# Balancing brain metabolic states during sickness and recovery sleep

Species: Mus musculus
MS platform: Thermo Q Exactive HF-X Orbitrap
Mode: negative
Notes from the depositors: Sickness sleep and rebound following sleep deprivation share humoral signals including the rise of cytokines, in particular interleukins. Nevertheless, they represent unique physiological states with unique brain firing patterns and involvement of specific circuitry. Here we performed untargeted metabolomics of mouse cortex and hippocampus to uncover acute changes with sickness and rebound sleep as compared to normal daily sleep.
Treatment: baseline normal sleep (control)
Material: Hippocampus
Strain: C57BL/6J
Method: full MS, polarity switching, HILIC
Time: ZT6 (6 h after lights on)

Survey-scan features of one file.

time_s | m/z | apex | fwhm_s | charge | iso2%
951 | 500.8221 | 5.5e5 | 7 | - | -
951 | 524.8026 | 5.4e5 | 5 | - | -
951 | 544.8118 | 5.2e5 | 7 | - | -
951 | 359.8711 | 5.2e5 | 7 | - | -
951 | 478.8401 | 5.1e5 | 7 | - | -
951 | 559.8028 | 5.0e5 | 5 | - | -
951 | 566.7938 | 4.9e5 | 7 | - | -
951 | 482.8115 | 4.8e5 | 6 | - | -
951 | 291.8984 | 4.7e5 | 8 | - | -
951 | 581.7849 | 4.5e5 | 5 | - | -
951 | 702.7401 | 4.3e5 | 5 | - | -
951 | 570.7937 | 4.2e5 | 5 | - | -
951 | 603.7668 | 4.1e5 | 5 | - | -
951 | 412.8532 | 4.0e5 | 6 | - | -
951 | 339.8747 | 3.6e5 | 6 | - | -
951 | 592.7756 | 3.3e5 | 3 | - | -
952 | 335.8751 | 1.0e6 | 8 | - | -
952 | 467.8209 | 9.2e5 | 6 | - | -
952 | 456.8301 | 8.0e5 | 7 | - | -
952 | 478.8120 | 6.7e5 | 6 | - | -
952 | 535.7939 | 6.3e5 | 5 | - | -
952 | 414.8388 | 6.0e5 | 7 | - | -
952 | 588.7757 | 4.7e5 | 5 | - | -
952 | 551.7904 | 4.3e5 | 7 | - | -
952 | 610.7576 | 3.9e5 | 6 | - | -
952 | 599.7673 | 3.5e5 | 6 | - | -
952 | 423.8442 | 3.4e5 | 8 | - | -
952 | 546.7849 | 3.2e5 | 6 | - | -
953 | 94.9901 | 2.5e6 | 28 | - | -
953 | 324.8842 | 2.3e6 | 17 | - | -
953 | 364.8765 | 1.8e6 | 17 | - | -
953 | 452.8302 | 1.7e6 | 10 | 1 | -
953 | 399.8481 | 1.7e6 | 9 | - | -
953 | 346.8661 | 1.4e6 | 9 | - | -
953 | 140.9778 | 1.3e6 | 5 | - | -
953 | 470.8407 | 1.3e6 | 16 | - | -
953 | 419.8445 | 1.3e6 | 10 | - | -
953 | 388.8573 | 1.2e6 | 9 | - | -
953 | 531.7940 | 9.0e5 | 5 | - | -
953 | 584.7764 | 6.6e5 | 7 | - | -
953 | 366.8622 | 6.2e5 | 8 | - | -
953 | 520.8030 | 6.0e5 | 7 | - | -
953 | 604.7726 | 4.6e5 | 6 | - | -
953 | 637.7587 | 4.4e5 | 7 | - | -
953 | 342.8946 | 4.2e5 | 19 | - | -
953 | 573.7854 | 4.0e5 | 7 | - | -
953 | 657.7544 | 3.5e5 | 7 | - | -
953 | 404.8690 | 3.3e5 | 15 | - | -
954 | 219.1749 | 3.5e6 | 25 | - | -
954 | 430.8482 | 1.8e6 | 17 | - | -
954 | 80.0116 | 1.6e6 | 6 | - | -
954 | 171.1387 | 1.6e6 | 42 | - | -
954 | 298.9049 | 1.5e6 | 18 | - | -
954 | 320.8847 | 1.3e6 | 13 | - | -
954 | 472.8264 | 1.3e6 | 9 | - | -
954 | 505.8122 | 1.3e6 | 11 | - | -
954 | 525.8086 | 1.1e6 | 11 | - | -
954 | 631.7730 | 7.5e5 | 11 | - | -
954 | 578.7907 | 5.2e5 | 10 | - | -
954 | 690.7404 | 3.1e5 | 9 | - | -
955 | 179.0557 | 9.8e5 | 41 | - | -
955 | 611.7768 | 8.2e5 | 11 | - | -
957 | 258.9125 | 4.6e6 | 11 | - | -
957 | 426.8485 | 2.6e6 | 12 | 1 | -
957 | 373.8665 | 2.5e6 | 12 | 1 | -
957 | 446.8449 | 2.3e6 | 12 | 1 | -
957 | 558.7945 | 1.2e6 | 13 | - | -
957 | 536.8125 | 1.2e6 | 16 | - | -
957 | 711.7558 | 7.6e5 | 9 | - | -
957 | 770.7240 | 5.9e5 | 10 | - | -
957 | 600.7860 | 5.6e5 | 11 | - | -
957 | 700.0810 | 4.2e5 | 7 | - | -
957 | 684.7553 | 4.1e5 | 10 | - | -
958 | 393.8627 | 3.2e6 | 12 | - | -
958 | 340.8806 | 1.8e6 | 15 | - | -
958 | 638.7776 | 1.3e6 | 9 | - | -
958 | 605.7915 | 9.2e5 | 11 | - | -
958 | 664.7591 | 8.7e5 | 11 | - | -
958 | 764.7382 | 4.9e5 | 10 | - | -
958 | 717.7413 | 4.8e5 | 11 | - | -
958 | 797.7245 | 4.1e5 | 9 | - | -
958 | 647.4383 | 3.6e5 | 9 | - | -
958 | 876.6882 | 3.5e5 | 8 | - | -
958 | 753.4028 | 3.4e5 | 9 | - | -
958 | 100.9873 | 3.2e5 | 12 | - | -
958 | 368.8835 | 3.1e5 | 9 | - | -
959 | 138.0193 | 3.3e6 | 6 | - | -
959 | 280.9203 | 8.0e5 | 20 | - | -
959 | 499.8271 | 7.8e5 | 12 | - | -
959 | 287.8987 | 6.0e5 | 16 | - | -
959 | 700.7606 | 5.6e5 | 7 | - | -
959 | 642.7781 | 3.9e5 | 13 | - | -
959 | 484.8493 | 3.8e5 | 12 | - | -
959 | 228.9573 | 3.8e5 | 10 | - | -
959 | 627.7865 | 3.6e5 | 11 | - | -
959 | 678.7695 | 3.4e5 | 7 | - | -
959 | 771.4029 | 3.4e5 | 4 | 3 | -
959 | 630.1169 | 3.3e5 | 9 | - | -
959 | 356.9033 | 3.2e5 | 9 | - | -
960 | 115.0761 | 4.9e6 | 35 | - | -
